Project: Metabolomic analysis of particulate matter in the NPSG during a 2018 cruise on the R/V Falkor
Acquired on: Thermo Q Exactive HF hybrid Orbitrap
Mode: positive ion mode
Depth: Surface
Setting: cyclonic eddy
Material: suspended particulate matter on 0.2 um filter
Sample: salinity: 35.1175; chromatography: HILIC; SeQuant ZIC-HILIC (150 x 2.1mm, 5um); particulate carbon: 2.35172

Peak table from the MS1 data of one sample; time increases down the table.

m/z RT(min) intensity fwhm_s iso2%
638.778 20.63 1.3e5 25 -
566.839 20.63 1.1e5 6 -
294.874 20.63 1.0e5 6 -
630.783 20.64 2.5e5 35 -
128.846 20.64 1.6e5 7 -
122.547 20.64 1.6e5 7 -
678.816 20.64 1.4e5 15 -
124.076 20.64 1.4e5 25 -
420.882 20.64 1.1e5 11 -
330.877 20.66 2.2e5 65 -
251.895 20.66 2.0e5 19 -
809.300 20.66 1.1e5 5 -
358.854 20.69 2.0e5 10 -
647.781 20.69 1.4e5 19 -
532.834 20.69 1.3e5 13 -
683.827 20.69 8.7e4 6 -
673.806 20.70 2.2e5 34 -
662.816 20.70 2.2e5 50 -
613.339 20.70 2.0e5 28 -
145.931 20.70 1.4e5 30 -
129.031 20.70 1.4e5 14 -
666.820 20.70 1.2e5 9 -
104.071 20.70 1.1e5 21 -
788.788 20.72 2.8e5 18 -
435.855 20.72 2.3e5 15 -
892.780 20.72 2.1e5 22 -
458.875 20.72 2.0e5 36 -
571.811 20.72 2.0e5 60 -
374.892 20.72 1.9e5 31 -
684.798 20.72 1.8e5 32 -
842.708 20.72 1.3e5 15 -
180.044 20.72 1.3e5 15 -
758.725 20.72 1.2e5 10 -
224.912 20.73 2.9e5 49 -
93.022 20.73 2.2e5 26 -
292.883 20.73 2.1e5 36 -
689.774 20.73 1.8e5 10 -
360.923 20.73 1.5e5 50 -
767.309 20.73 1.4e5 8 -
436.841 20.75 2.4e5 37 -
714.767 20.75 2.2e5 26 -
736.746 20.75 1.9e5 24 -
510.852 20.75 1.7e5 51 -
837.728 20.75 1.4e5 8 -
780.714 20.75 1.2e5 11 -
578.833 20.76 1.6e5 20 -
602.849 20.76 1.5e5 15 -
776.766 20.76 1.5e5 12 -
589.825 20.76 1.3e5 19 -
455.846 20.76 1.0e5 7 -
717.770 20.78 1.5e5 8 -
306.858 20.78 1.1e5 7 -
608.777 20.79 3.0e5 29 -
824.764 20.79 2.5e5 17 -
700.765 20.79 2.3e5 11 -
128.845 20.79 2.0e5 43 -
834.285 20.79 1.7e5 24 -
773.755 20.79 1.6e5 7 -
160.901 20.79 1.6e5 16 -
624.329 20.79 1.4e5 7 -
80.050 20.79 1.4e5 17 -
209.942 20.79 1.3e5 19 -
181.170 20.79 1.2e5 14 -
671.834 20.81 2.6e5 71 -
620.824 20.81 1.8e5 31 -
878.787 20.81 1.4e5 11 -
784.744 20.81 1.3e5 7 -
746.797 20.82 2.7e5 35 -
567.843 20.82 1.3e5 6 -
700.799 20.82 1.3e5 9 -
695.788 20.82 1.0e5 10 -
358.854 20.84 1.6e5 8 -
719.303 20.85 1.6e5 19 -
73.077 20.85 1.4e5 49 -
196.941 20.85 1.3e5 18 -
235.850 20.85 1.1e5 9 -
210.943 20.85 9.5e4 7 -
692.785 20.87 2.8e5 67 -
80.954 20.87 1.3e5 36 -
444.905 20.88 1.5e5 10 -
660.780 20.88 1.3e5 8 -
725.817 20.88 1.3e5 7 -
598.843 20.89 1.8e5 13 -
64.987 20.89 1.7e5 9 -
865.784 20.89 1.7e5 7 -
704.807 20.91 3.0e5 62 -
674.749 20.91 2.5e5 49 -
895.785 20.91 2.4e5 30 -
841.771 20.91 2.4e5 14 -
624.330 20.91 2.2e5 8 -
622.796 20.91 2.0e5 14 -
315.937 20.91 1.4e5 9 -
611.805 20.92 2.0e5 19 -
798.748 20.92 9.9e4 6 -
357.908 20.92 9.4e4 8 -
651.825 20.94 2.7e5 16 -
202.180 20.94 1.2e5 8 -
608.802 20.95 2.9e5 6 -
629.843 20.95 1.8e5 29 -
758.729 20.95 1.3e5 7 -
761.297 20.95 1.3e5 6 -
546.796 20.97 2.5e5 14 -
750.303 20.97 2.3e5 10 -
799.780 20.97 2.0e5 19 -
435.855 20.97 1.9e5 9 -
582.339 20.97 1.6e5 8 -
726.789 20.98 1.5e5 8 -
254.914 20.98 1.4e5 6 -
615.311 20.98 1.0e5 6 -
834.286 21.00 2.6e5 10 -
253.962 21.00 2.0e5 70 -
881.790 21.00 1.9e5 20 -
768.781 21.00 1.4e5 11 -
129.062 21.01 2.0e5 15 -
455.865 21.01 1.4e5 10 -
443.904 21.04 2.2e5 35 -
620.824 21.04 1.9e5 10 -
736.747 21.04 1.7e5 6 -
64.987 21.04 1.7e5 30 -
99.056 21.04 1.7e5 8 -
851.789 21.04 1.1e5 4 -
421.870 21.06 1.3e5 11 -
69.045 21.06 1.1e5 7 -
111.092 21.06 8.5e4 5 -
186.957 21.07 2.6e5 89 -
122.547 21.07 2.0e5 14 -
160.965 21.07 1.7e5 9 -
616.816 21.07 1.4e5 6 -
845.276 21.07 1.4e5 12 -
666.322 21.09 2.4e5 36 -
227.380 21.09 2.3e5 43 -
700.766 21.09 2.3e5 23 -
834.787 21.09 2.0e5 22 -
635.323 21.09 1.6e5 11 -
359.895 21.09 1.4e5 28 -
128.878 21.09 1.2e5 13 -
731.763 21.10 2.7e5 27 -
838.767 21.10 2.0e5 43 -
814.277 21.10 1.2e5 9 -
438.865 21.12 1.6e5 20 -
65.014 21.12 1.2e5 10 -
531.834 21.13 2.7e5 40 -
237.110 21.13 1.8e5 44 -
740.817 21.13 1.6e5 43 -
784.747 21.13 1.5e5 9 -
717.770 21.13 9.0e4 7 -
253.932 21.14 2.2e5 40 -
374.892 21.14 1.9e5 19 -
112.087 21.14 1.4e5 42 -
876.276 21.16 2.1e5 13 -
315.937 21.16 1.9e5 19 -
862.281 21.16 1.4e5 7 -
865.286 21.17 3.0e5 40 -
773.757 21.17 2.4e5 25 -
642.807 21.17 2.2e5 7 -
782.738 21.17 2.0e5 90 -
598.842 21.17 1.9e5 4 -
529.356 21.17 1.3e5 8 -
892.781 21.17 1.3e5 6 -
872.771 21.19 2.5e5 14 -
209.942 21.19 1.2e5 10 -
689.774 21.20 2.3e5 22 -
613.339 21.22 3.0e5 22 -
94.547 21.22 2.6e5 10 -
678.815 21.22 2.4e5 34 -
594.833 21.22 2.3e5 48 -
780.836 21.22 2.1e5 60 -
129.031 21.22 1.6e5 20 -
765.742 21.22 1.3e5 10 -
874.806 21.23 2.8e5 26 -
118.065 21.23 2.1e5 11 -
80.954 21.23 8.8e4 6 -
227.383 21.25 2.6e5 19 -
591.858 21.26 2.6e5 15 -
673.807 21.26 1.9e5 7 -
360.923 21.26 1.5e5 7 -
580.368 21.26 1.5e5 21 -
876.276 21.28 1.8e5 8 -
146.980 21.28 1.6e5 5 -
638.799 21.28 1.4e5 14 -
233.991 21.28 1.2e5 5 -
877.749 21.29 2.5e5 8 -
622.859 21.29 2.1e5 35 -
315.907 21.29 1.5e5 17 -
586.785 21.29 1.3e5 13 -
870.702 21.31 2.5e5 17 -
196.941 21.31 2.4e5 28 -
629.842 21.31 2.1e5 9 -
635.321 21.31 1.8e5 5 -
647.782 21.31 1.5e5 29 -
560.358 21.31 1.4e5 15 -
743.759 21.31 1.3e5 8 -
123.007 21.31 1.0e5 9 -
761.795 21.32 2.3e5 27 -
106.046 21.32 1.7e5 19 -
571.811 21.32 1.3e5 7 -
644.840 21.34 2.6e5 13 -
510.852 21.34 2.4e5 26 -
537.874 21.34 2.3e5 19 -
80.050 21.34 1.0e5 5 -
684.796 21.35 1.7e5 10 -
128.877 21.35 1.5e5 12 -
750.803 21.35 1.4e5 12 -
549.366 21.35 1.3e5 7 -
781.804 21.36 2.7e5 31 -
697.822 21.36 2.6e5 11 -
514.834 21.36 2.5e5 26 -
637.796 21.36 2.4e5 41 -
620.825 21.36 2.3e5 19 -
248.931 21.36 1.8e5 51 -
784.741 21.36 1.6e5 7 -
841.772 21.36 1.5e5 15 -
386.887 21.36 1.5e5 22 -
708.814 21.36 1.5e5 8 -
152.071 21.36 9.3e4 9 -
554.816 21.38 2.6e5 19 -
622.358 21.38 2.5e5 19 -
506.874 21.38 2.5e5 18 -
895.784 21.38 2.4e5 12 -
714.768 21.38 1.7e5 9 -
677.312 21.38 1.6e5 8 -
112.087 21.38 1.1e5 9 -
145.980 21.39 2.6e5 15 -
783.778 21.39 2.6e5 41 -
525.900 21.39 2.1e5 12 -
761.293 21.39 2.0e5 22 -
838.767 21.39 1.4e5 7 -
809.299 21.39 1.3e5 11 -
210.943 21.39 9.8e4 4 -
792.295 21.41 2.7e5 38 -
171.099 21.41 2.4e5 39 -
122.970 21.41 1.3e5 4 -
834.286 21.42 2.9e5 16 -
846.747 21.42 2.8e5 11 -
401.899 21.42 2.7e5 19 -
463.899 21.42 1.9e5 15 -
857.738 21.42 1.8e5 12 -
280.924 21.42 1.6e5 7 -
542.320 21.42 1.4e5 11 -
233.991 21.42 1.3e5 6 -
127.970 21.44 2.7e5 25 -
848.720 21.44 2.7e5 45 -
165.068 21.44 1.4e5 11 -
421.871 21.44 1.3e5 15 -
757.789 21.45 2.5e5 8 -
708.313 21.45 2.5e5 8 -
546.799 21.45 2.3e5 26 -
128.846 21.45 2.1e5 13 -
463.873 21.45 2.0e5 13 -
582.339 21.45 2.0e5 19 -
532.834 21.45 1.6e5 23 -
830.780 21.47 2.8e5 17 -
662.816 21.47 2.8e5 12 -
673.806 21.47 2.7e5 7 -
560.358 21.47 2.4e5 4 -
593.807 21.47 2.0e5 31 -
609.834 21.48 2.7e5 5 -
102.975 21.48 2.6e5 50 -
799.781 21.48 2.0e5 11 -
379.916 21.48 1.8e5 11 -
586.786 21.48 1.3e5 6 -
315.937 21.48 1.2e5 4 -
624.331 21.50 2.2e5 18 -
773.756 21.50 1.9e5 4 -
571.811 21.50 1.6e5 4 -
591.857 21.50 1.3e5 4 -
657.302 21.50 1.3e5 8 -
435.855 21.51 2.9e5 10 -
750.303 21.51 2.3e5 22 -
477.843 21.51 2.3e5 19 -
630.784 21.51 2.3e5 5 -
100.025 21.53 2.0e5 5 -
111.056 21.54 3.0e5 3 -
135.078 21.54 1.7e5 3 -
210.171 21.54 1.4e5 4 -
